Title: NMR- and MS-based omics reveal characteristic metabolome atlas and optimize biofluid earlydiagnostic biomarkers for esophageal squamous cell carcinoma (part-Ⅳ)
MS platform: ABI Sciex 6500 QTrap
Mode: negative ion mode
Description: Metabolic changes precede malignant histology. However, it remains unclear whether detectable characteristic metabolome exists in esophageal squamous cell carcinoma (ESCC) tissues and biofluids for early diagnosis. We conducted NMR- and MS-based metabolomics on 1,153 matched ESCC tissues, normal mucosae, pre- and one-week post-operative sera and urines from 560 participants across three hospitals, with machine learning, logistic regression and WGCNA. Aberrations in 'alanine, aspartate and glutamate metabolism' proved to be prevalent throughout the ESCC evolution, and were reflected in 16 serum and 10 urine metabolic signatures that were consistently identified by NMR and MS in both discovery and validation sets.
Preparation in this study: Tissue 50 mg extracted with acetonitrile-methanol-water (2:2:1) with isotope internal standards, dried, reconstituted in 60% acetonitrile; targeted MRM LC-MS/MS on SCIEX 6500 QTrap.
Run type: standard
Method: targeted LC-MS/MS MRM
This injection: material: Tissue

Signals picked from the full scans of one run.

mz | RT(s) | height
259.210 | 3 | 2.7e4
77.200 | 4 | 4.5e2
77.200 | 19 | 4.5e2
77.200 | 50 | 7.5e2
375.300 | 58 | 5.4e4
227.201 | 71 | 2.7e5
77.200 | 92 | 1.8e3
101.300 | 112 | 7.8e2
77.200 | 115 | 6.0e2
317.200 | 138 | 2.8e3
317.200 | 158 | 2.5e3
91.050 | 192 | 4.5e3
101.300 | 197 | 9.9e2
107.050 | 203 | 5.8e4
267.200 | 213 | 1.3e3
91.050 | 219 | 4.8e3
267.200 | 224 | 3.7e3
267.200 | 236 | 1.7e3
107.050 | 251 | 2.6e3
91.050 | 254 | 7.7e3
71.030 | 278 | 4.7e3
91.050 | 289 | 4.8e3
71.030 | 292 | 5.0e3
71.030 | 318 | 2.0e4
88.970 | 326 | 1.4e2
88.971 | 337 | 1.3e2
71.030 | 343 | 5.0e3
88.971 | 351 | 9.5e1
67.020 | 358 | 4.3e3
88.970 | 367 | 9.1e1
121.060 | 372 | 7.3e3
71.030 | 386 | 5.3e3
121.060 | 395 | 7.0e3
67.020 | 412 | 5.0e3
88.970 | 437 | 2.8e2
88.970 | 443 | 3.1e2
67.020 | 444 | 4.9e3
88.960 | 463 | 1.3e2
88.970 | 465 | 2.3e2
88.970 | 495 | 4.0e2
88.960 | 498 | 2.2e2
88.961 | 516 | 2.6e2
88.961 | 529 | 2.0e2
88.970 | 534 | 4.3e2
88.961 | 535 | 1.6e2
88.962 | 538 | 2.3e2
88.960 | 539 | 2.6e2
88.960 | 550 | 1.7e2
88.961 | 554 | 1.3e2
88.960 | 562 | 2.8e2
88.961 | 567 | 2.0e2
88.961 | 569 | 4.3e2
88.960 | 569 | 2.5e2
88.960 | 571 | 2.7e2
88.960 | 572 | 2.8e2
88.960 | 573 | 1.8e2
88.962 | 576 | 2.0e2
167.033 | 578 | 5.3e4
88.960 | 584 | 1.7e2
88.961 | 587 | 2.6e2
88.960 | 591 | 2.5e2
88.960 | 597 | 3.7e2
88.961 | 600 | 3.9e2
88.960 | 600 | 3.5e2
88.960 | 601 | 4.4e2
88.961 | 602 | 3.2e2
88.960 | 604 | 3.7e2
88.960 | 608 | 4.4e2
88.960 | 609 | 5.4e2
88.960 | 613 | 5.0e2
88.961 | 615 | 3.4e2
88.961 | 618 | 3.4e2
88.960 | 638 | 1.8e2
88.960 | 641 | 2.4e2
88.960 | 647 | 2.4e2
71.040 | 658 | 3.4e2
221.081 | 661 | 1.0e2
88.960 | 669 | 1.5e2
221.081 | 671 | 1.0e2
71.040 | 673 | 3.4e2
88.960 | 673 | 7.4e1
179.081 | 697 | 6.1e2
221.081 | 700 | 1.0e2
160.980 | 707 | 3.8e2
179.080 | 708 | 9.1e2
160.981 | 709 | 3.6e2
179.081 | 710 | 1.1e3
71.040 | 711 | 5.8e2
179.080 | 724 | 6.5e2
179.081 | 733 | 1.0e3
221.080 | 736 | 1.4e2
160.981 | 741 | 1.4e2
71.040 | 744 | 3.7e2
160.981 | 745 | 2.5e2
179.080 | 746 | 3.6e2
179.081 | 753 | 3.4e2
221.080 | 757 | 1.1e2
179.081 | 763 | 3.0e2
179.080 | 767 | 5.3e2
160.981 | 773 | 5.5e2
